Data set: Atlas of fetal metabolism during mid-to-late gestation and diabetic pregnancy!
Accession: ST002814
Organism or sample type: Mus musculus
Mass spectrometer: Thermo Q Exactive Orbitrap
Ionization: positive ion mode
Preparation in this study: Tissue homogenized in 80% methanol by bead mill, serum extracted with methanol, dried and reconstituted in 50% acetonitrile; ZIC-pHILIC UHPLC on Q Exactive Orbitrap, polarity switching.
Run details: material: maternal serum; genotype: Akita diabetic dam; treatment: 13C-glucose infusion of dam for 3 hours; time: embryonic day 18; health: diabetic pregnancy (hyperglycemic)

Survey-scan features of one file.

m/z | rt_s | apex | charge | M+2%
446.217 | 251 | 8.1e4 | - | -
339.089 | 251 | 7.9e4 | - | -
141.048 | 251 | 6.2e4 | - | -
101.060 | 251 | 6.0e4 | - | -
340.092 | 251 | 5.3e4 | - | -
213.134 | 251 | 5.3e4 | - | -
158.097 | 251 | 4.5e4 | - | -
272.159 | 251 | 4.2e4 | - | -
316.204 | 251 | 4.0e4 | - | -
413.122 | 251 | 4.0e4 | - | -
211.136 | 251 | 3.9e4 | - | -
150.076 | 251 | 3.8e4 | - | -
382.199 | 251 | 3.6e4 | - | -
316.136 | 251 | 3.6e4 | - | -
274.175 | 251 | 3.3e4 | - | -
171.137 | 251 | 2.9e4 | - | -
212.052 | 251 | 2.7e4 | - | -
201.052 | 251 | 2.4e4 | - | -
157.097 | 251 | 2.0e4 | - | -
257.084 | 251 | 2.0e4 | - | -
119.070 | 254 | 2.6e5 | 1 | -
252.124 | 254 | 1.3e5 | 1 | -
281.139 | 254 | 8.6e4 | - | -
298.166 | 254 | 8.4e4 | - | -
341.096 | 254 | 6.0e4 | - | -
237.113 | 254 | 5.8e4 | - | -
247.091 | 254 | 5.5e4 | - | -
158.095 | 254 | 4.8e4 | - | -
166.096 | 254 | 4.8e4 | - | -
252.053 | 254 | 3.6e4 | - | -
337.195 | 254 | 3.3e4 | - | -
274.139 | 254 | 2.8e4 | - | -
249.144 | 254 | 2.8e4 | - | -
302.124 | 257 | 3.2e5 | 1 | -
88.098 | 257 | 9.0e4 | - | -
159.062 | 257 | 7.8e4 | - | -
299.162 | 257 | 7.2e4 | - | -
88.054 | 257 | 6.4e4 | - | -
302.170 | 257 | 5.9e4 | - | -
178.086 | 257 | 5.7e4 | - | -
250.104 | 257 | 5.7e4 | - | -
369.346 | 257 | 4.6e4 | - | -
344.106 | 257 | 4.0e4 | - | -
398.203 | 257 | 2.7e4 | - | -
141.091 | 257 | 2.3e4 | - | -
254.140 | 260 | 1.7e5 | 1 | -
144.147 | 260 | 1.3e5 | - | -
129.102 | 260 | 9.3e4 | - | -
208.098 | 260 | 8.3e4 | - | -
368.207 | 260 | 7.9e4 | - | -
412.233 | 260 | 7.9e4 | - | -
212.176 | 260 | 7.5e4 | - | -
137.063 | 260 | 5.0e4 | - | -
269.073 | 260 | 4.9e4 | - | -
210.113 | 260 | 4.7e4 | - | -
163.079 | 260 | 4.6e4 | - | -
194.048 | 260 | 4.4e4 | - | -
255.133 | 260 | 3.6e4 | - | -
164.037 | 260 | 3.5e4 | - | -
330.058 | 260 | 3.5e4 | - | -
184.057 | 260 | 3.4e4 | - | -
236.072 | 260 | 3.2e4 | - | -
166.097 | 260 | 2.1e4 | - | -
343.188 | 263 | 3.6e5 | 1 | -
132.141 | 263 | 3.5e5 | 1 | -
212.111 | 263 | 2.6e5 | - | -
268.174 | 263 | 2.4e5 | - | -
144.082 | 263 | 1.8e5 | - | -
262.164 | 263 | 1.6e5 | 1 | -
175.071 | 263 | 1.5e5 | - | -
172.116 | 263 | 1.3e5 | - | -
144.119 | 263 | 1.3e5 | - | -
219.169 | 263 | 1.1e5 | - | -
212.062 | 263 | 1.1e5 | - | -
157.060 | 263 | 1.0e5 | - | -
212.105 | 263 | 8.9e4 | - | -
271.139 | 263 | 8.5e4 | - | -
293.169 | 263 | 8.4e4 | - | -
325.209 | 263 | 7.7e4 | - | -
132.114 | 263 | 6.9e4 | - | -
148.096 | 263 | 6.5e4 | - | -
312.146 | 263 | 5.1e4 | - | -
372.147 | 263 | 4.9e4 | - | -
317.097 | 263 | 4.9e4 | - | -
144.094 | 263 | 4.5e4 | - | -
88.084 | 263 | 4.3e4 | - | -
366.191 | 263 | 4.2e4 | - | -
148.060 | 263 | 3.7e4 | - | -
360.067 | 263 | 3.6e4 | - | -
350.143 | 263 | 3.3e4 | - | -
76.040 | 263 | 3.1e4 | - | -
195.087 | 263 | 3.0e4 | - | -
297.180 | 263 | 2.7e4 | - | -
147.076 | 263 | 2.5e4 | - | -
269.123 | 263 | 2.4e4 | - | -
118.050 | 266 | 1.8e5 | - | -
133.099 | 266 | 1.8e5 | - | -
221.091 | 266 | 1.7e5 | - | -
240.108 | 266 | 1.5e5 | - | -
197.113 | 266 | 1.4e5 | - | -
232.128 | 266 | 1.2e5 | - | -
326.180 | 266 | 8.9e4 | - | -
470.238 | 266 | 7.9e4 | - | -
306.165 | 266 | 6.4e4 | - | -
332.180 | 266 | 4.5e4 | - | -
136.075 | 266 | 4.1e4 | - | -
138.042 | 266 | 3.9e4 | - | -
186.087 | 266 | 3.8e4 | - | -
140.070 | 266 | 3.4e4 | - | -
203.081 | 266 | 3.2e4 | - | -
325.142 | 266 | 2.9e4 | - | -
151.144 | 266 | 2.9e4 | - | -
411.356 | 266 | 2.8e4 | - | -
204.046 | 269 | 2.2e5 | - | -
370.232 | 269 | 2.0e5 | - | -
159.027 | 269 | 2.0e5 | - | -
132.122 | 269 | 1.6e5 | - | -
144.055 | 269 | 1.4e5 | - | -
132.108 | 269 | 1.1e5 | - | -
413.372 | 269 | 1.1e5 | 1 | -
144.106 | 269 | 9.3e4 | - | -
200.175 | 269 | 9.1e4 | - | -
267.133 | 269 | 9.0e4 | - | -
132.110 | 269 | 7.8e4 | - | -
175.001 | 269 | 7.4e4 | - | -
618.389 | 269 | 6.9e4 | - | -
144.124 | 269 | 6.5e4 | - | -
120.102 | 269 | 5.9e4 | - | -
144.109 | 269 | 5.7e4 | - | -
420.178 | 269 | 5.0e4 | - | -
345.129 | 269 | 4.6e4 | - | -
258.094 | 269 | 4.1e4 | - | -
210.078 | 269 | 4.0e4 | - | -
268.120 | 269 | 3.2e4 | - | -
176.065 | 269 | 3.0e4 | - | -
233.041 | 269 | 2.9e4 | - | -
117.139 | 273 | 2.1e5 | - | -
132.087 | 273 | 1.7e5 | - | -
144.121 | 273 | 1.7e5 | - | -
342.310 | 273 | 1.6e5 | 1 | -
204.094 | 273 | 1.6e5 | - | -
265.175 | 273 | 1.4e5 | 1 | -
144.097 | 273 | 1.2e5 | - | -
204.162 | 273 | 1.0e5 | - | -
192.065 | 273 | 9.5e4 | - | -
341.155 | 273 | 8.3e4 | - | -
455.187 | 273 | 8.3e4 | - | -
364.135 | 273 | 7.6e4 | - | -
204.138 | 273 | 7.5e4 | - | -
144.085 | 273 | 6.7e4 | - | -
144.091 | 273 | 5.6e4 | - | -
261.120 | 273 | 4.5e4 | - | -
144.115 | 273 | 2.2e4 | - | -
132.119 | 276 | 3.9e5 | 1 | -
204.115 | 276 | 2.9e5 | - | -
250.050 | 276 | 1.5e5 | - | -
231.073 | 276 | 1.4e5 | - | -
205.120 | 276 | 1.2e5 | - | -
121.107 | 276 | 1.2e5 | - | -
121.086 | 276 | 1.2e5 | - | -
132.092 | 276 | 9.7e4 | - | -
204.141 | 276 | 8.8e4 | - | -
85.028 | 276 | 8.7e4 | - | -
132.080 | 276 | 8.3e4 | - | -
134.108 | 276 | 8.3e4 | - | -
204.081 | 276 | 8.0e4 | - | -
204.100 | 276 | 7.5e4 | - | -
168.076 | 276 | 7.2e4 | - | -
204.107 | 276 | 6.9e4 | - | -
321.040 | 276 | 4.9e4 | - | -
197.053 | 276 | 4.7e4 | - | -
239.105 | 276 | 3.6e4 | - | -
363.230 | 276 | 3.0e4 | - | -
439.184 | 276 | 2.8e4 | - | -
162.054 | 276 | 2.7e4 | - | -
132.097 | 279 | 2.9e5 | - | -
122.069 | 279 | 1.7e5 | - | -
102.066 | 279 | 1.5e5 | - | -
132.112 | 279 | 1.2e5 | - | -
219.097 | 279 | 1.1e5 | - | -
133.107 | 279 | 9.1e4 | - | -
152.070 | 279 | 7.0e4 | - | -
145.049 | 279 | 5.8e4 | - | -
241.079 | 279 | 5.8e4 | - | -
127.123 | 279 | 4.5e4 | - | -
233.112 | 279 | 3.9e4 | - | -
359.227 | 279 | 3.7e4 | - | -
430.153 | 279 | 2.9e4 | - | -
403.253 | 279 | 2.9e4 | - | -
220.100 | 279 | 2.9e4 | - | -
508.130 | 279 | 2.8e4 | - | -
90.092 | 279 | 2.6e4 | - | -
204.090 | 282 | 3.7e5 | 1 | -
204.130 | 282 | 2.1e5 | - | -
204.157 | 282 | 1.5e5 | - | -
121.057 | 282 | 1.5e5 | - | -
204.135 | 282 | 1.2e5 | - | -
121.036 | 282 | 1.1e5 | - | -
201.195 | 282 | 8.5e4 | - | -
231.144 | 282 | 7.4e4 | - | -
121.076 | 282 | 6.7e4 | - | -
514.310 | 282 | 6.5e4 | - | -
350.191 | 282 | 4.1e4 | - | -
321.200 | 282 | 4.1e4 | - | -
399.017 | 282 | 3.9e4 | - | -
469.180 | 282 | 3.6e4 | - | -
120.077 | 282 | 3.2e4 | - | -
133.079 | 282 | 2.5e4 | - | -
421.264 | 282 | 2.0e4 | - | -
204.200 | 286 | 2.9e5 | 1 | -
118.093 | 286 | 1.3e5 | - | -
85.028 | 286 | 9.9e4 | - | -
193.094 | 286 | 9.8e4 | - | -
176.139 | 286 | 5.6e4 | - | -
371.235 | 286 | 4.2e4 | - | -
192.112 | 286 | 3.5e4 | - | -
445.163 | 286 | 3.4e4 | - | -
219.141 | 286 | 2.6e4 | - | -
325.196 | 286 | 2.1e4 | - | -
204.153 | 289 | 3.1e5 | - | -
133.133 | 289 | 3.0e5 | - | -
204.047 | 289 | 2.1e5 | - | -
132.122 | 289 | 1.2e5 | - | -
121.037 | 289 | 1.0e5 | - | -
348.176 | 289 | 1.0e5 | - | -
349.222 | 289 | 9.3e4 | 1 | -
747.268 | 289 | 5.7e4 | - | -
235.080 | 289 | 5.1e4 | - | -
277.175 | 289 | 5.0e4 | - | -
413.139 | 289 | 4.8e4 | - | -
334.092 | 289 | 4.0e4 | - | -
318.190 | 289 | 3.5e4 | - | -
121.054 | 289 | 2.7e4 | - | -
358.184 | 289 | 2.6e4 | - | -
132.062 | 292 | 3.4e5 | - | -
423.225 | 292 | 2.9e5 | 1 | -
118.104 | 292 | 2.7e5 | - | -
118.081 | 292 | 2.3e5 | - | -
118.095 | 292 | 1.9e5 | - | -
118.079 | 292 | 1.7e5 | - | -
288.154 | 292 | 1.5e5 | - | -
164.091 | 292 | 1.2e5 | - | -
400.217 | 292 | 1.1e5 | - | -
121.108 | 292 | 9.7e4 | - | -
312.110 | 292 | 8.4e4 | - | -
286.096 | 292 | 8.2e4 | - | -
193.154 | 292 | 6.4e4 | - | -
190.082 | 292 | 4.5e4 | - | -
577.389 | 292 | 4.2e4 | - | -
361.189 | 292 | 4.2e4 | - | -
313.113 | 292 | 3.5e4 | - | -
119.083 | 295 | 3.4e5 | - | -
150.077 | 295 | 1.9e5 | - | -
235.164 | 295 | 1.4e5 | - | -
388.188 | 295 | 5.7e4 | - | -
677.209 | 295 | 5.0e4 | - | -
209.068 | 295 | 4.9e4 | - | -
72.081 | 295 | 3.5e4 | - | -
184.063 | 295 | 3.4e4 | - | -
150.071 | 295 | 3.3e4 | - | -
111.055 | 295 | 2.9e4 | - | -
150.045 | 295 | 2.8e4 | - | -
107.967 | 295 | 2.5e4 | - | -
318.164 | 295 | 2.4e4 | - | -
104.053 | 298 | 2.8e5 | - | -
338.136 | 298 | 2.8e5 | 1 | 13
130.050 | 298 | 2.2e5 | 1 | -
150.037 | 298 | 2.1e5 | - | -
151.057 | 298 | 1.2e5 | - | -
227.042 | 298 | 1.0e5 | - | -
226.118 | 298 | 8.2e4 | - | -
416.227 | 298 | 7.7e4 | - | -
150.063 | 298 | 7.2e4 | - | -
150.032 | 298 | 6.2e4 | - | -
150.082 | 298 | 5.7e4 | - | -
150.066 | 298 | 5.1e4 | - | -
176.128 | 298 | 4.6e4 | - | -
316.174 | 298 | 4.3e4 | - | -
306.201 | 298 | 3.2e4 | - | -
151.086 | 298 | 1.9e4 | - | -
243.052 | 301 | 2.8e5 | 1 | -
249.060 | 301 | 6.2e4 | - | -
102.055 | 301 | 5.4e4 | - | -
333.212 | 301 | 4.3e4 | - | -
127.073 | 301 | 3.8e4 | - | -
189.058 | 301 | 2.2e4 | - | -
214.078 | 301 | 1.9e4 | - | -
393.175 | 304 | 3.5e5 | 1 | 19
216.133 | 304 | 2.1e5 | - | -
114.055 | 304 | 2.0e5 | - | -
150.009 | 304 | 1.9e5 | - | -
150.108 | 304 | 1.4e5 | - | -
205.175 | 304 | 1.2e5 | - | -
375.201 | 304 | 7.9e4 | - | -
269.087 | 304 | 7.4e4 | - | -
354.147 | 304 | 6.4e4 | - | -
473.176 | 304 | 6.2e4 | - | -
188.097 | 304 | 5.4e4 | - | -
155.045 | 304 | 4.5e4 | - | -
336.191 | 304 | 3.6e4 | - | -
319.114 | 304 | 3.4e4 | - | -
91.286 | 304 | 2.2e4 | - | -
146.060 | 307 | 4.0e5 | 1 | 78
144.080 | 307 | 2.6e5 | - | -
170.060 | 307 | 1.3e5 | - | -
172.060 | 307 | 1.3e5 | 1 | -
292.149 | 307 | 1.3e5 | 1 | -
223.128 | 307 | 1.3e5 | - | -
150.040 | 307 | 1.3e5 | - | -
676.206 | 307 | 1.1e5 | - | -
192.096 | 307 | 1.0e5 | - | -
136.042 | 307 | 9.3e4 | - | -
134.135 | 307 | 8.0e4 | - | -
163.107 | 307 | 7.2e4 | - | -
263.159 | 307 | 6.7e4 | - | -
151.055 | 307 | 6.6e4 | - | -
134.112 | 307 | 5.8e4 | - | -
443.227 | 307 | 5.6e4 | - | -
439.221 | 307 | 5.4e4 | - | -
251.195 | 307 | 5.3e4 | - | -
174.123 | 307 | 5.1e4 | - | -
130.064 | 307 | 5.0e4 | - | -
308.159 | 307 | 4.7e4 | - | -
286.158 | 307 | 4.7e4 | - | -
278.170 | 307 | 4.3e4 | - | -
98.097 | 307 | 4.3e4 | - | -
143.072 | 307 | 4.0e4 | - | -
138.097 | 307 | 4.0e4 | - | -
262.128 | 307 | 3.6e4 | - | -
134.113 | 307 | 3.4e4 | - | -
142.065 | 307 | 3.4e4 | - | -
304.247 | 307 | 3.0e4 | - | -
106.086 | 307 | 2.8e4 | - | -
382.198 | 307 | 2.3e4 | - | -
362.227 | 310 | 2.4e5 | 1 | -
159.091 | 310 | 1.8e5 | - | -
361.145 | 310 | 1.8e5 | - | -
205.065 | 310 | 1.5e5 | 1 | -
213.122 | 310 | 1.4e5 | - | -
280.138 | 310 | 1.4e5 | 1 | 19
205.086 | 310 | 1.4e5 | - | -
118.066 | 310 | 1.3e5 | - | -
119.016 | 310 | 1.3e5 | - | -
173.128 | 310 | 1.1e5 | - | -
289.199 | 310 | 9.7e4 | 2 | -
205.172 | 310 | 9.6e4 | - | -
205.107 | 310 | 9.4e4 | - | -
206.094 | 310 | 9.0e4 | - | -
205.105 | 310 | 6.8e4 | - | -
138.012 | 310 | 5.9e4 | - | -
188.002 | 310 | 5.8e4 | - | -
138.037 | 310 | 5.8e4 | - | -
170.081 | 310 | 5.5e4 | - | -
227.090 | 310 | 5.1e4 | - | -
188.042 | 310 | 4.9e4 | - | -
422.201 | 310 | 3.3e4 | - | -
142.086 | 310 | 3.2e4 | - | -
160.075 | 310 | 2.8e4 | - | -
135.114 | 310 | 2.7e4 | - | -
231.170 | 310 | 2.6e4 | - | -
132.065 | 313 | 3.5e5 | - | -
114.055 | 313 | 3.5e5 | - | -
218.113 | 313 | 2.3e5 | 1 | -
262.175 | 313 | 2.2e5 | - | -
110.037 | 313 | 1.9e5 | - | -
137.080 | 313 | 1.8e5 | - | -
116.107 | 313 | 1.8e5 | - | -
483.118 | 313 | 1.3e5 | - | -
193.097 | 313 | 1.1e5 | - | -
509.114 | 313 | 8.0e4 | - | -
134.133 | 313 | 7.9e4 | - | -
212.103 | 313 | 7.7e4 | - | -
205.081 | 313 | 7.4e4 | - | -
292.185 | 313 | 6.8e4 | - | -
301.010 | 313 | 6.2e4 | - | -
428.079 | 313 | 6.0e4 | - | -
244.117 | 313 | 5.4e4 | - | -
154.107 | 313 | 5.2e4 | - | -
353.191 | 313 | 3.7e4 | - | -
191.054 | 313 | 3.6e4 | - | -
245.160 | 313 | 3.5e4 | - | -
351.165 | 313 | 3.3e4 | - | -
228.195 | 313 | 3.1e4 | - | -
129.066 | 316 | 1.8e5 | - | -
613.171 | 316 | 1.8e5 | 1 | -
315.157 | 316 | 1.7e5 | - | -
199.063 | 316 | 1.5e5 | - | -
188.091 | 316 | 1.4e5 | - | -
257.196 | 316 | 1.3e5 | - | -
159.076 | 316 | 1.3e5 | - | -
201.086 | 316 | 1.2e5 | - | -
208.059 | 316 | 8.9e4 | - | -
134.100 | 316 | 8.4e4 | - | -
366.130 | 316 | 8.0e4 | - | -
336.086 | 316 | 7.7e4 | - | -
310.080 | 316 | 7.3e4 | - | -
86.060 | 316 | 6.8e4 | - | -
301.149 | 316 | 6.8e4 | - | -
112.034 | 316 | 6.3e4 | - | -
117.102 | 316 | 6.2e4 | - | -
